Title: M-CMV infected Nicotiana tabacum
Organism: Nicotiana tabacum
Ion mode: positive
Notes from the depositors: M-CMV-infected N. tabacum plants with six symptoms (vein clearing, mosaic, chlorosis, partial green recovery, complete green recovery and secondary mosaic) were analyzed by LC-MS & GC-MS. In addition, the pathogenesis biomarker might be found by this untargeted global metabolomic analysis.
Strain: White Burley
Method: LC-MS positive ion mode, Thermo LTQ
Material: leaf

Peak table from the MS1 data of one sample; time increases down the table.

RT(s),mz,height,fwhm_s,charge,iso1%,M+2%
176,179.2,1.8e4,10,-,-,-
176,324.1,1.5e4,4,-,-,-
176,436.5,1.1e4,2,-,-,-
176,441.0,1.1e4,3,-,-,-
177,404.1,4.4e4,2,1,29,-
177,375.2,2.0e4,5,-,-,-
177,251.2,3.5e4,2,-,-,-
177,360.2,3.0e4,2,-,-,-
177,254.2,1.2e4,6,-,-,-
177,270.2,1.2e4,6,-,-,-
177,461.7,1.1e4,5,-,-,-
178,216.2,2.1e4,3,-,-,-
178,482.5,1.9e4,2,-,-,-
178,536.1,1.9e4,2,-,-,-
178,215.2,1.5e4,4,-,-,-
178,363.4,1.1e4,2,-,-,-
178,528.3,1.0e4,4,1,52,-
178,399.3,5.5e4,2,1,21,-
178,214.1,4.6e4,2,-,-,-
178,303.5,2.1e4,20,-,-,-
178,329.2,1.6e4,5,-,-,-
178,441.4,1.1e4,8,-,-,-
178,429.4,1.0e4,4,-,-,-
178,488.3,5.1e4,4,-,-,-
178,317.0,3.6e4,2,-,-,-
178,340.4,3.0e4,2,-,-,-
178,277.3,2.0e4,2,-,-,-
178,359.3,1.6e4,3,-,-,-
178,357.2,1.5e4,4,-,-,-
178,576.2,1.5e4,2,-,-,-
178,381.4,1.4e4,2,-,-,-
178,635.7,1.3e4,3,-,-,-
178,541.4,1.3e4,2,1,43,-
178,588.0,1.3e4,2,1,50,-
178,590.1,1.2e4,3,1,30,-
178,330.0,1.2e4,2,-,-,-
178,283.2,1.2e4,3,-,-,-
178,616.4,1.1e4,2,-,-,-
179,523.9,3.5e4,2,-,-,-
179,523.2,3.3e4,2,-,-,-
179,316.7,3.3e4,2,-,-,-
179,524.9,2.5e4,2,1,38,-
179,788.1,2.3e4,3,1,49,-
179,319.0,2.2e4,2,-,-,-
179,575.3,2.2e4,2,-,-,-
179,328.0,1.9e4,2,-,-,-
179,787.1,1.9e4,2,-,-,-
179,362.4,1.6e4,2,-,-,-
179,349.3,1.4e4,2,-,-,-
179,510.4,1.3e4,2,-,-,-
179,633.8,1.3e4,2,-,-,-
179,527.0,1.2e4,2,-,-,-
179,797.4,1.2e4,1,-,-,-
179,791.9,1.2e4,3,-,-,-
179,417.4,1.1e4,3,-,-,-
179,783.2,1.0e4,3,-,-,-
179,521.5,4.4e4,2,1,47,-
179,315.3,2.8e4,2,-,-,-
179,509.4,2.3e4,2,-,-,-
179,374.3,2.2e4,3,-,-,-
179,512.9,1.7e4,2,-,-,-
179,275.3,1.7e4,3,-,-,-
179,250.2,1.6e4,5,-,-,-
179,573.9,1.4e4,3,-,-,-
179,327.0,1.3e4,2,-,-,-
179,510.8,1.3e4,3,-,-,-
179,531.6,1.1e4,3,-,-,-
179,376.0,1.0e4,3,-,-,-
180,438.4,2.6e4,4,1,41,-
180,231.2,1.3e4,3,-,-,-
180,325.3,1.3e4,3,-,-,-
180,504.7,1.2e4,1,-,-,-
180,500.4,1.2e4,3,1,39,-
180,729.8,1.0e4,3,-,-,-
180,502.5,3.2e4,2,-,-,-
180,389.3,2.7e4,2,-,-,-
180,346.1,2.7e4,2,-,-,-
180,503.6,2.1e4,2,-,-,-
180,351.3,1.1e4,7,-,-,-
180,442.4,1.0e4,5,-,-,-
181,464.3,4.7e4,2,1,36,21
181,166.1,3.9e4,3,-,-,-
181,188.1,3.3e4,3,-,-,-
181,469.3,2.5e4,2,1,27,29
181,207.2,2.4e4,3,-,-,-
181,262.9,2.2e4,1,-,-,-
181,286.3,2.0e4,2,-,-,-
181,225.2,1.4e4,4,-,-,-
181,330.3,1.3e4,2,-,-,-
181,462.8,1.3e4,11,-,-,-
181,324.2,1.2e4,2,-,-,-
181,356.3,1.0e4,5,-,-,-
181,384.2,1.1e4,4,-,-,-
181,312.3,1.1e4,3,-,-,-
182,219.2,5.8e4,2,-,-,-
182,519.2,3.3e4,2,1,25,17
182,414.3,3.3e4,4,-,-,-
182,213.1,2.6e4,3,-,-,-
182,313.3,2.0e4,5,-,-,-
182,220.1,2.0e4,2,-,-,-
